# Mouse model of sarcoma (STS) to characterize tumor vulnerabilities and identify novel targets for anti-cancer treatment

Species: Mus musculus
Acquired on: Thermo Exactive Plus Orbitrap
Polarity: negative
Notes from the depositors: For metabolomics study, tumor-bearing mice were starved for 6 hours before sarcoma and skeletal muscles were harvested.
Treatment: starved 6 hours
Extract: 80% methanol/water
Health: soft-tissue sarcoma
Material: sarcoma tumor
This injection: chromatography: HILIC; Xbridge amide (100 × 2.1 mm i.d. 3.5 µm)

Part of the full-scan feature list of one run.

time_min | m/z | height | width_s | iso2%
7.87 | 308.194 | 9.4e4 | 5 | -
7.87 | 281.004 | 7.5e4 | 5 | -
7.87 | 558.078 | 7.4e4 | 5 | -
7.87 | 271.102 | 5.7e4 | 7 | -
7.87 | 349.055 | 5.2e4 | 9 | -
7.87 | 254.913 | 5.1e4 | 7 | -
7.87 | 160.962 | 5.0e4 | 5 | -
7.87 | 269.088 | 3.7e4 | 7 | -
7.89 | 275.101 | 3.4e5 | 6 | -
7.89 | 298.046 | 3.2e5 | 8 | -
7.89 | 252.156 | 2.3e5 | 5 | -
7.89 | 237.146 | 2.2e5 | 5 | -
7.89 | 171.039 | 2.1e5 | 6 | -
7.89 | 156.028 | 1.8e5 | 6 | -
7.89 | 232.014 | 1.5e5 | 6 | -
7.89 | 325.117 | 1.0e5 | 3 | -
7.89 | 319.128 | 9.7e4 | 5 | -
7.89 | 288.083 | 7.9e4 | 6 | -
7.89 | 168.999 | 7.4e4 | 6 | -
7.89 | 216.036 | 7.1e4 | 5 | -
7.89 | 393.057 | 6.9e4 | 7 | -
7.89 | 548.116 | 6.6e4 | 9 | -
7.89 | 273.011 | 5.9e4 | 8 | -
7.89 | 198.983 | 4.9e4 | 7 | -
7.89 | 396.023 | 4.7e4 | 6 | -
7.89 | 200.054 | 4.7e4 | 5 | -
7.89 | 114.936 | 4.3e4 | 7 | -
7.89 | 236.903 | 3.9e4 | 6 | -
7.89 | 209.958 | 3.9e4 | 5 | -
7.89 | 175.946 | 3.3e4 | 9 | -
7.89 | 178.960 | 3.0e4 | 5 | -
7.89 | 494.000 | 2.9e4 | 5 | -
7.89 | 116.007 | 2.3e4 | 14 | -
7.91 | 505.988 | 2.9e5 | 7 | -
7.91 | 196.074 | 2.1e5 | 10 | -
7.91 | 450.140 | 1.7e5 | 7 | -
7.91 | 213.124 | 1.6e5 | 5 | -
7.91 | 263.475 | 1.6e5 | 6 | -
7.91 | 171.078 | 8.6e4 | 7 | -
7.91 | 197.097 | 6.8e4 | 100 | -
7.91 | 283.105 | 6.2e4 | 7 | -
7.91 | 312.464 | 5.3e4 | 7 | -
7.91 | 304.229 | 5.3e4 | 7 | -
7.91 | 480.112 | 5.2e4 | 8 | -
7.93 | 109.041 | 2.7e5 | 3 | -
7.93 | 341.109 | 2.6e5 | 6 | -
7.93 | 145.080 | 1.9e5 | 5 | -
7.93 | 189.088 | 1.8e5 | 8 | -
7.93 | 375.154 | 1.7e5 | 5 | -
7.93 | 164.039 | 1.7e5 | 7 | -
7.93 | 427.073 | 1.5e5 | 6 | -
7.93 | 298.114 | 1.4e5 | 7 | -
7.93 | 286.103 | 1.1e5 | 7 | -
7.93 | 614.105 | 1.0e5 | 5 | -
7.93 | 508.191 | 1.0e5 | 6 | -
7.93 | 405.092 | 7.1e4 | 3 | -
7.93 | 367.220 | 6.6e4 | 5 | -
7.93 | 116.035 | 1.7e4 | 7 | -
7.93 | 292.915 | 1.5e4 | 17 | -
7.95 | 387.165 | 3.0e5 | 7 | -
7.95 | 346.139 | 2.7e5 | 7 | -
7.95 | 604.143 | 2.3e5 | 6 | -
7.95 | 216.099 | 1.4e5 | 6 | -
7.95 | 175.072 | 1.1e5 | 6 | -
7.95 | 203.104 | 9.8e4 | 7 | -
7.95 | 172.073 | 9.4e4 | 30 | -
7.95 | 550.025 | 8.4e4 | 6 | -
7.95 | 427.056 | 8.1e4 | 6 | -
7.95 | 225.028 | 7.3e4 | 6 | -
7.95 | 336.510 | 7.1e4 | 5 | -
7.95 | 287.074 | 6.8e4 | 7 | -
7.95 | 474.031 | 4.8e4 | 5 | -
7.95 | 528.204 | 4.7e4 | 6 | -
7.95 | 256.236 | 4.0e4 | 32 | -
7.95 | 244.036 | 3.9e4 | 6 | -
7.97 | 329.087 | 3.4e5 | 6 | -
7.97 | 289.115 | 2.9e5 | 6 | -
7.97 | 318.096 | 2.8e5 | 7 | -
7.97 | 280.995 | 2.0e5 | 8 | -
7.97 | 256.096 | 1.8e5 | 11 | -
7.97 | 302.101 | 1.7e5 | 6 | -
7.97 | 303.051 | 1.5e5 | 8 | -
7.97 | 611.177 | 1.1e5 | 5 | -
7.97 | 197.022 | 1.0e5 | 7 | -
7.97 | 332.103 | 9.1e4 | 7 | -
7.97 | 522.123 | 9.0e4 | 5 | -
7.97 | 106.017 | 8.9e4 | 7 | -
7.97 | 411.091 | 8.6e4 | 6 | -
7.97 | 459.183 | 7.4e4 | 6 | -
7.97 | 389.100 | 7.3e4 | 5 | -
7.97 | 381.110 | 6.8e4 | 5 | -
7.97 | 142.039 | 6.3e4 | 6 | -
7.97 | 411.078 | 5.6e4 | 6 | -
7.97 | 159.078 | 5.2e4 | 12 | -
7.97 | 187.109 | 4.4e4 | 3 | -
7.97 | 378.963 | 4.4e4 | 7 | -
7.97 | 818.595 | 4.1e4 | 24 | -
7.97 | 226.049 | 3.8e4 | 5 | -
7.99 | 286.081 | 2.5e5 | 6 | -
7.99 | 397.115 | 2.1e5 | 5 | -
